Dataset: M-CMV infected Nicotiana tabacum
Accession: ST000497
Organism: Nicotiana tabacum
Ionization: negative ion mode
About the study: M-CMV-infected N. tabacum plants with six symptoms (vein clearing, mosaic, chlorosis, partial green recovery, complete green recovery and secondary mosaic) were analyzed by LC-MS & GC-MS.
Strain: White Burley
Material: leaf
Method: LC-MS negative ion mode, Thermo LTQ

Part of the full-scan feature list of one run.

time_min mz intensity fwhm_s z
4.38 658.7 9.6e3 3 -
4.39 329.3 6.5e5 2 1
4.39 659.1 3.0e4 2 1
4.39 351.3 8.7e3 2 1
4.42 803.4 1.3e5 2 1
4.43 327.3 9.7e3 3 -
4.45 329.3 1.6e5 2 1
4.47 482.9 1.3e4 2 1
4.48 307.2 1.7e4 2 1
4.50 456.4 8.0e3 2 1
4.53 311.2 1.2e4 2 -
4.53 312.3 7.7e3 2 1
4.54 309.3 7.4e3 2 1
4.55 329.3 3.0e4 2 1
4.56 325.2 1.4e4 2 1
4.56 399.3 1.2e4 2 1
4.59 341.3 8.2e3 2 1
4.60 307.2 1.1e4 2 -
4.61 309.2 4.0e4 2 -
4.65 489.2 9.1e3 2 1
4.66 309.2 7.9e4 2 1
4.70 157.2 1.7e4 3 -
4.75 293.2 2.3e5 2 1
4.75 395.3 4.3e4 2 1
4.75 587.0 1.2e4 2 1
4.75 377.0 1.1e4 2 1
4.78 327.3 9.4e3 2 -
4.78 309.2 9.2e4 2 -
4.83 311.3 2.3e4 2 1
4.83 310.4 1.8e4 3 -
4.83 447.3 8.9e3 2 1
4.84 615.1 8.0e3 2 1
4.85 345.2 8.5e3 2 -
4.87 489.2 1.8e4 2 1
4.87 287.3 1.4e4 2 1
4.89 311.3 2.9e4 2 -
4.89 483.2 7.8e3 2 1
4.92 309.2 1.3e5 2 1
4.92 397.3 3.3e4 2 1
4.92 440.8 2.7e4 2 1
